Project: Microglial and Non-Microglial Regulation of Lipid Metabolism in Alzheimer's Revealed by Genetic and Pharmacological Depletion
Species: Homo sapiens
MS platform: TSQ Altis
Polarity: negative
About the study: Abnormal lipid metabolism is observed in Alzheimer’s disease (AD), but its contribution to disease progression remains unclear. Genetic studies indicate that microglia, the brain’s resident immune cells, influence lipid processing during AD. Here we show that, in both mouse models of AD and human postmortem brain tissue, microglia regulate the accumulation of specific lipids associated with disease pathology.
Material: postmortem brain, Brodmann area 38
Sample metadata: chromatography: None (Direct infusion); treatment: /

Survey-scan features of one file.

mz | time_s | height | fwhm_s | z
691.3 | 2 | 2.7e4 | 3 | -
652.0 | 2 | 1.3e4 | 4 | -
601.4 | 3 | 3.1e4 | 2 | -
615.3 | 3 | 4.7e3 | 4 | -
741.4 | 6 | 7.4e4 | 4 | -
814.4 | 6 | 6.7e4 | 3 | -
636.6 | 6 | 5.6e4 | 2 | -
698.3 | 6 | 5.0e4 | 3 | -
639.4 | 6 | 4.8e4 | 4 | -
743.8 | 6 | 4.7e4 | 2 | -
638.4 | 6 | 4.0e4 | 3 | -
938.8 | 7 | 6.6e4 | 3 | -
944.8 | 7 | 6.0e4 | 14 | -
799.2 | 7 | 5.6e4 | 3 | -
925.7 | 7 | 3.6e4 | 4 | -
957.7 | 7 | 3.3e4 | 4 | -
647.0 | 8 | 7.2e4 | 18 | -
628.4 | 8 | 4.4e4 | 5 | -
920.6 | 9 | 9.1e4 | 15 | -
919.2 | 9 | 8.0e4 | 7 | -
646.2 | 9 | 8.0e4 | 10 | -
735.0 | 9 | 7.5e4 | 4 | 1
858.8 | 9 | 7.0e4 | 7 | -
972.0 | 9 | 6.4e4 | 8 | -
610.1 | 9 | 5.9e4 | 6 | -
908.5 | 9 | 5.6e4 | 8 | -
980.4 | 9 | 5.3e4 | 17 | -
904.0 | 9 | 5.3e4 | 8 | -
913.4 | 9 | 4.6e4 | 5 | -
899.6 | 9 | 4.6e4 | 16 | -
706.1 | 9 | 4.2e4 | 3 | -
618.1 | 9 | 3.8e4 | 5 | -
723.3 | 10 | 1.1e5 | 4 | -
742.3 | 10 | 1.0e5 | 10 | -
739.2 | 10 | 9.1e4 | 10 | -
661.5 | 10 | 8.1e4 | 22 | -
718.4 | 10 | 7.9e4 | 10 | -
657.7 | 10 | 6.8e4 | 3 | -
970.4 | 10 | 6.3e4 | 9 | -
703.0 | 10 | 6.0e4 | 5 | -
963.6 | 10 | 6.0e4 | 9 | -
964.5 | 10 | 6.0e4 | 14 | -
943.9 | 10 | 5.6e4 | 8 | -
988.3 | 10 | 5.0e4 | 15 | -
937.7 | 10 | 4.9e4 | 20 | -
931.1 | 10 | 4.9e4 | 10 | -
997.4 | 10 | 3.7e4 | 7 | -
999.1 | 10 | 3.4e4 | 6 | -
879.6 | 10 | 1.0e5 | 17 | 1
695.9 | 10 | 9.5e4 | 6 | -
610.7 | 10 | 8.6e4 | 6 | -
755.8 | 10 | 8.5e4 | 7 | -
652.2 | 10 | 8.4e4 | 11 | -
974.6 | 10 | 8.1e4 | 10 | -
876.1 | 10 | 8.0e4 | 10 | -
691.5 | 10 | 6.2e4 | 8 | -
984.4 | 10 | 6.1e4 | 13 | 1
933.4 | 10 | 6.1e4 | 6 | -
949.5 | 10 | 6.0e4 | 8 | -
946.7 | 10 | 5.9e4 | 15 | -
956.6 | 10 | 5.8e4 | 10 | -
699.5 | 10 | 5.8e4 | 9 | -
894.8 | 10 | 5.6e4 | 10 | -
900.5 | 10 | 5.5e4 | 6 | -
994.6 | 10 | 4.8e4 | 12 | -
983.0 | 10 | 4.6e4 | 13 | -
772.7 | 11 | 1.4e5 | 7 | -
763.2 | 11 | 1.3e5 | 5 | -
688.8 | 11 | 1.2e5 | 8 | -
676.7 | 11 | 1.0e5 | 6 | -
671.7 | 11 | 1.0e5 | 12 | -
614.6 | 11 | 1.0e5 | 15 | -
646.6 | 11 | 9.9e4 | 7 | -
704.2 | 11 | 8.3e4 | 16 | -
635.2 | 11 | 8.3e4 | 14 | -
663.5 | 11 | 8.2e4 | 3 | -
643.1 | 11 | 8.0e4 | 6 | -
624.8 | 11 | 7.9e4 | 18 | -
677.6 | 11 | 7.8e4 | 14 | -
977.6 | 11 | 7.7e4 | 14 | -
940.7 | 11 | 7.6e4 | 6 | -
609.6 | 11 | 7.1e4 | 10 | -
606.1 | 11 | 7.1e4 | 8 | -
921.6 | 11 | 6.6e4 | 19 | -
967.4 | 11 | 6.2e4 | 13 | -
992.0 | 11 | 6.0e4 | 6 | -
926.2 | 11 | 6.0e4 | 4 | -
907.9 | 11 | 5.9e4 | 13 | -
901.7 | 11 | 5.5e4 | 11 | -
969.9 | 11 | 5.0e4 | 10 | -
925.3 | 11 | 4.7e4 | 24 | -
705.7 | 12 | 1.0e5 | 8 | -
729.3 | 12 | 1.0e5 | 10 | -
733.3 | 12 | 9.8e4 | 10 | -
604.5 | 12 | 9.2e4 | 16 | -
706.8 | 12 | 9.1e4 | 11 | -
660.5 | 12 | 8.9e4 | 27 | -
674.4 | 12 | 8.9e4 | 7 | -
893.3 | 12 | 8.8e4 | 7 | -
633.0 | 12 | 8.6e4 | 16 | -
730.2 | 12 | 8.6e4 | 7 | -
635.6 | 12 | 8.2e4 | 26 | -
637.9 | 12 | 8.1e4 | 25 | -
933.7 | 12 | 8.0e4 | 16 | -
704.6 | 12 | 7.9e4 | 12 | -
603.9 | 12 | 7.0e4 | 7 | -
968.6 | 12 | 6.6e4 | 9 | -
969.5 | 12 | 6.6e4 | 7 | -
995.4 | 12 | 5.7e4 | 11 | 1
997.9 | 12 | 5.3e4 | 7 | -
978.9 | 12 | 4.6e4 | 12 | -
757.2 | 13 | 1.4e5 | 6 | 1
613.8 | 13 | 1.2e5 | 10 | -
633.7 | 13 | 1.1e5 | 6 | -
717.9 | 13 | 1.0e5 | 9 | -
831.5 | 13 | 1.0e5 | 20 | -
690.7 | 13 | 9.9e4 | 4 | -
652.8 | 13 | 9.6e4 | 6 | -
629.1 | 13 | 9.2e4 | 10 | -
607.8 | 13 | 9.1e4 | 4 | -
898.4 | 13 | 8.9e4 | 8 | -
648.1 | 13 | 8.6e4 | 11 | -
623.7 | 13 | 8.4e4 | 10 | -
922.3 | 13 | 7.6e4 | 12 | 1
962.6 | 13 | 7.4e4 | 14 | -
944.3 | 13 | 6.9e4 | 12 | -
947.9 | 13 | 6.9e4 | 10 | -
939.5 | 13 | 6.8e4 | 6 | -
622.0 | 13 | 6.7e4 | 25 | -
871.1 | 13 | 6.7e4 | 7 | -
923.7 | 13 | 6.5e4 | 9 | -
959.8 | 13 | 5.9e4 | 8 | -
951.5 | 13 | 5.8e4 | 15 | -
895.8 | 13 | 5.8e4 | 10 | -
913.9 | 13 | 5.7e4 | 12 | -
985.0 | 13 | 4.5e4 | 16 | -
696.5 | 14 | 1.4e5 | 15 | 1
657.9 | 14 | 1.3e5 | 6 | -
771.1 | 14 | 1.1e5 | 6 | -
618.6 | 14 | 1.0e5 | 12 | -
643.8 | 14 | 1.0e5 | 14 | -
675.9 | 14 | 1.0e5 | 11 | -
640.7 | 14 | 9.6e4 | 9 | -
707.5 | 14 | 9.5e4 | 7 | -
606.9 | 14 | 9.4e4 | 22 | -
641.6 | 14 | 9.3e4 | 14 | -
627.8 | 14 | 9.2e4 | 10 | -
948.7 | 14 | 9.1e4 | 6 | 1
662.4 | 14 | 9.0e4 | 10 | -
670.7 | 14 | 8.9e4 | 10 | -
829.5 | 14 | 8.8e4 | 10 | -
974.3 | 14 | 8.6e4 | 8 | -
869.7 | 14 | 8.5e4 | 12 | -
647.6 | 14 | 8.4e4 | 18 | -
673.8 | 14 | 8.1e4 | 12 | -
899.1 | 14 | 8.1e4 | 7 | -
945.4 | 14 | 8.0e4 | 6 | 1
626.1 | 14 | 7.7e4 | 38 | -
932.1 | 14 | 7.4e4 | 10 | -
924.5 | 14 | 7.4e4 | 10 | -
645.1 | 14 | 7.4e4 | 30 | -
616.2 | 14 | 7.3e4 | 6 | -
919.7 | 14 | 6.8e4 | 10 | -
883.1 | 14 | 6.6e4 | 6 | -
611.6 | 14 | 6.2e4 | 23 | -
873.3 | 14 | 6.0e4 | 13 | -
989.0 | 14 | 6.0e4 | 4 | 1
930.2 | 14 | 5.9e4 | 6 | -
621.6 | 14 | 5.9e4 | 14 | -
950.5 | 14 | 5.7e4 | 14 | -
958.7 | 14 | 5.5e4 | 8 | -
986.8 | 14 | 5.3e4 | 20 | -
972.9 | 14 | 5.0e4 | 14 | -
983.6 | 14 | 4.4e4 | 3 | -
649.5 | 14 | 1.9e5 | 14 | -
658.8 | 14 | 1.5e5 | 8 | -
721.5 | 14 | 1.1e5 | 10 | -
736.7 | 14 | 1.1e5 | 11 | -
608.8 | 14 | 1.1e5 | 11 | -
740.8 | 14 | 1.1e5 | 7 | -
733.8 | 14 | 1.0e5 | 7 | -
894.4 | 14 | 9.8e4 | 12 | 1
732.8 | 14 | 9.8e4 | 8 | -
690.2 | 14 | 9.7e4 | 8 | -
661.9 | 14 | 9.7e4 | 15 | -
621.1 | 14 | 9.7e4 | 13 | -
734.7 | 14 | 9.7e4 | 10 | -
673.3 | 14 | 9.5e4 | 30 | -
642.6 | 14 | 8.9e4 | 11 | -
616.8 | 14 | 8.8e4 | 18 | -
677.2 | 14 | 8.8e4 | 11 | -
653.8 | 14 | 8.7e4 | 10 | -
897.6 | 14 | 8.4e4 | 5 | -
654.3 | 14 | 8.3e4 | 6 | -
960.6 | 14 | 8.2e4 | 9 | 1
819.9 | 14 | 8.2e4 | 7 | -
615.7 | 14 | 7.9e4 | 11 | -
979.4 | 14 | 7.9e4 | 2 | -
937.3 | 14 | 7.9e4 | 13 | 1
955.2 | 14 | 7.9e4 | 6 | 1
